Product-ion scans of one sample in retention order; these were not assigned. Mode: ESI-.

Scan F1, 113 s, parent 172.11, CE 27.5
MZ,INTENSITY
153.98,1000
172.00,186

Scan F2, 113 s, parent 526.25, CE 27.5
MZ,INTENSITY
308.27,93
379.23,54
439.20,1000
440.30,178

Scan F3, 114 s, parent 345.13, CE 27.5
MZ,INTENSITY
171.21,106
172.08,1000
269.15,29

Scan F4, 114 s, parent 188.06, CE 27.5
MZ,INTENSITY
74.06,57
100.04,87
115.98,310
126.02,66
143.17,303
144.06,1000
170.03,47
188.12,118

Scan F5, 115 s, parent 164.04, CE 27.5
MZ,INTENSITY
146.97,1000
164.05,906

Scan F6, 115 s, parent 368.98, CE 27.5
MZ,INTENSITY
190.06,144
198.98,37
202.12,37
207.04,69
242.95,52
259.02,168
260.48,29
261.11,238
273.19,21
279.06,257
291.17,24
321.07,61
333.10,500
351.06,1000
352.10,70
369.02,115

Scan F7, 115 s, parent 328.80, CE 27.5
MZ,INTENSITY
163.98,1000
284.13,33

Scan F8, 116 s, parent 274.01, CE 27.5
MZ,INTENSITY
192.08,61
194.14,1000

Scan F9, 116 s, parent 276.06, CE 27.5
MZ,INTENSITY
192.10,58
193.13,119
194.05,525
195.07,1000
196.03,106

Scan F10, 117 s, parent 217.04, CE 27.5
MZ,INTENSITY
79.87,68
80.96,157
96.87,31
136.97,1000
138.02,99
217.00,104

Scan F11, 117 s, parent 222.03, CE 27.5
MZ,INTENSITY
178.02,1000

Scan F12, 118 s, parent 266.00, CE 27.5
MZ,INTENSITY
133.92,1000

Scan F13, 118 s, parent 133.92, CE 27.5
MZ,INTENSITY
133.93,1000

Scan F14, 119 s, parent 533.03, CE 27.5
MZ,INTENSITY
264.26,51
265.26,198
266.03,1000
274.11,23
310.23,34
339.16,43
364.36,21
434.02,25
453.00,23
478.05,21
488.12,23
489.41,26
514.00,36
515.00,85
516.22,23
524.12,28

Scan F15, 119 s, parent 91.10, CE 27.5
MZ,INTENSITY
58.99,70
70.95,97
89.04,25
90.96,1000

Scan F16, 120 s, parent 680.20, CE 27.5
MZ,INTENSITY
194.13,82
202.06,26
221.02,136
286.87,33
340.81,84
346.54,37
383.18,266
384.21,35
407.20,160
425.03,37
456.41,44
485.13,1000
486.13,132
500.27,28
518.06,59
635.29,45
649.51,25
661.08,68
662.43,123
663.51,98
671.74,47
672.38,50

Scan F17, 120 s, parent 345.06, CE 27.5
MZ,INTENSITY
263.05,194
265.10,1000
266.14,130

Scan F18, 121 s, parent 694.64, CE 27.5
MZ,INTENSITY
561.09,85
574.08,37
583.05,544
583.92,114
654.61,23
663.63,270
664.58,61
670.59,97
671.47,24
676.61,273
677.41,63
685.41,1000
686.44,40

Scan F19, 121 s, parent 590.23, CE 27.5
MZ,INTENSITY
572.20,1000

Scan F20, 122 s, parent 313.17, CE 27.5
MZ,INTENSITY
231.20,31
233.01,1000
234.09,117
268.03,79
269.13,21

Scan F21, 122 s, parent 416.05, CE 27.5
MZ,INTENSITY
162.07,30
178.96,272
180.00,22
192.03,23
205.13,26
206.07,78
223.03,214
235.03,259
236.01,27
292.09,1000
336.05,579
354.08,98
355.06,35
372.23,136
381.05,68
398.01,217
399.05,517

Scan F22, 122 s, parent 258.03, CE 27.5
MZ,INTENSITY
80.89,72
130.96,21
178.03,1000
179.13,108

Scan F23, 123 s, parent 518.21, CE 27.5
MZ,INTENSITY
194.02,1000

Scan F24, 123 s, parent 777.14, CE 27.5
MZ,INTENSITY
258.03,1000
518.14,79
540.13,25

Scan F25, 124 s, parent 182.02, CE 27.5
MZ,INTENSITY
137.02,33
137.98,1000
139.04,56
182.04,23

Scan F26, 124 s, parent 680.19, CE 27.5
MZ,INTENSITY
194.07,164
195.10,43
221.01,185
280.68,36
305.02,40
323.13,24
338.22,137
339.12,24
381.04,22
383.18,234
384.15,40
397.20,31
407.14,437
408.10,85
409.12,81
424.96,90
426.11,28
485.16,1000
486.09,135
635.44,25
636.15,24
661.31,21

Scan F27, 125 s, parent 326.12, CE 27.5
MZ,INTENSITY
160.93,27
164.13,143
206.05,21
236.04,1000
266.01,48
278.07,461
308.13,41

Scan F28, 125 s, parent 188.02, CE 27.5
MZ,INTENSITY
144.05,1000

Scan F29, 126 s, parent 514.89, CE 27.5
MZ,INTENSITY
144.08,21
164.06,60
187.95,1000
236.11,115
278.12,46
326.05,701

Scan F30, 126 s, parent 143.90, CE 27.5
MZ,INTENSITY
143.02,61
143.96,1000

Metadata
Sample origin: Rattus norvegicus
Acquired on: Thermo Q Exactive Orbitrap
Method: negative mode, reversed phase C18-PFP
Material: brain tissue
Sample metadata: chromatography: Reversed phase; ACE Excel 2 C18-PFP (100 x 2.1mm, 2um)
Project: Cocaine administration and withdrawal
